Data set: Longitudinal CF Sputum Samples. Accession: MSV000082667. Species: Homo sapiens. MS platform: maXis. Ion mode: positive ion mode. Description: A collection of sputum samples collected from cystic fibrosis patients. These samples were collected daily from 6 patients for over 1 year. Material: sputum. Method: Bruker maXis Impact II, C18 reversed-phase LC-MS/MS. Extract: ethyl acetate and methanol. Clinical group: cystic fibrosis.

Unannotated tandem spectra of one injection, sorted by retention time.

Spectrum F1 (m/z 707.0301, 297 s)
+ (≤ 5 %) at m/z 317.1586; 601.8357; 651.3202; 558.2910; 595.8135; 603.6404; 226.1276; 247.0908; 587.8069; 618.0585; 156.0728; 627.3162.
++ (5–20 %) at m/z 345.1603; 230.1558; 302.1492; 218.0921; 346.1603; 347.1587; 373.1821; 505.7699.
+++ (> 20 %) at m/z 229.1525; 246.0914.

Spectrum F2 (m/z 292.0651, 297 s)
+ (≤ 5 %) at m/z 124.0065; 91.0525; 205.1018; 124.9954.
++ (5–20 %) at m/z 129.0672; 159.9770; 128.0592; 122.9978.
+++ (> 20 %) at m/z 158.9752; 160.9716.

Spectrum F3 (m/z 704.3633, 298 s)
++ (5–20 %) at m/z 644.0137; 246.0880; 202.0840; 184.0720; 373.1863; 300.1902; 694.3495; 218.0906; 120.0757; 169.0976; 304.1606; 247.0879; 653.6736; 473.0655; 612.0172; 683.7894; 591.0879; 132.9913; 173.1296.
+++ (> 20 %) at m/z 229.1564; 345.1563; 230.1573.

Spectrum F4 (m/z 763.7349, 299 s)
++ (5–20 %) at m/z 577.5108; 345.1700; 387.1913; 598.3214; 761.0895; 133.0611; 710.5345; 87.0501; 563.9684; 227.1193; 159.0889; 555.9286; 762.0424; 657.3112; 663.5090; 261.1105; 570.8363; 429.3893; 731.3910; 278.0350; 687.3354.
+++ (> 20 %) at m/z 229.1522.

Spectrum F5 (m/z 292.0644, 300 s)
+ (≤ 5 %) at m/z 124.0057; 205.0996; 124.9946.
++ (5–20 %) at m/z 129.0673; 159.9772; 122.9973; 128.0608.
+++ (> 20 %) at m/z 158.9749; 160.9717.

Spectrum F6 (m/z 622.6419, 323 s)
+++ (> 20 %) at m/z 188.1010; 216.0966; 616.2960; 550.2742; 615.9604; 550.6071; 143.0780; 549.9368; 551.2932; 578.5748; 86.0983; 253.1331; 171.0730; 615.6315; 550.9529; 207.0825; 209.0920; 596.2857; 252.1438; 169.0935; 616.3802; 582.2845.

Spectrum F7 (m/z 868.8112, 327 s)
+++ (> 20 %) at m/z 166.0839; 831.9200; 801.7917; 866.4532; 500.2773; 746.4109; 605.5453; 203.0870; 865.4108; 279.0903; 851.9797; 703.8925; 832.5126; 260.1360; 727.4481; 681.3545; 775.4279; 805.4195; 864.4646; 780.0335; 251.1218; 375.1932.

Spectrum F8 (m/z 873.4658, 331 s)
++ (5–20 %) at m/z 504.2241; 203.0859; 866.4266; 873.4739; 866.0892; 814.6127; 828.9669; 782.3244; 866.7548; 831.4388; 476.2325; 871.5942; 294.1419; 703.4046; 716.8971; 633.9719; 831.9225.
+++ (> 20 %) at m/z 871.4354; 871.7685; 373.1907; 345.1997; 260.1094.

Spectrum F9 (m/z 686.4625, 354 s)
+ (≤ 5 %) at m/z 237.2424; 257.1600; 632.9866.
++ (5–20 %) at m/z 255.2518; 272.2458; 511.9084; 658.0939; 607.8831; 548.0806; 445.7728; 214.1037; 79.0512; 302.1373; 156.1340; 274.8130; 312.1539; 608.8448; 274.0884; 272.8439; 169.1346.
+++ (> 20 %) at m/z 254.2458; 437.1873.

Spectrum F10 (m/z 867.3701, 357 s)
+ (≤ 5 %) at m/z 136.0745; 132.1006; 162.0471; 215.1016; 237.1080; 438.1981; 221.1299; 522.3159; 604.5699; 255.1238.
++ (5–20 %) at m/z 605.5563; 437.1914; 603.5416; 793.9296; 455.1696; 606.5494; 230.1177; 604.5313; 356.2826; 285.2458.
+++ (> 20 %) at m/z 453.1652; 454.1678.

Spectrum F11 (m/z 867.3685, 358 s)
+ (≤ 5 %) at m/z 462.8336; 606.5869; 607.6456; 95.0875.
++ (5–20 %) at m/z 605.5482; 437.1899; 455.1775; 86.0948; 603.5190; 835.9474; 120.0801; 455.9662; 342.3091; 634.9785; 383.2713; 507.7690; 513.1220; 842.8451; 865.1495; 229.1190.
+++ (> 20 %) at m/z 453.1655; 454.1668.

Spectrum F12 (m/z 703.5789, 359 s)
++ (5–20 %) at m/z 339.2869; 255.0957; 539.5238; 389.3283; 102.0575; 683.0402; 110.0719; 568.1617; 490.1982; 227.1364; 550.8479; 136.0762; 552.8239; 623.4133; 158.9838; 222.1291; 559.7795; 601.0161; 580.0334; 161.0100.
+++ (> 20 %) at m/z 184.0720; 437.1971.
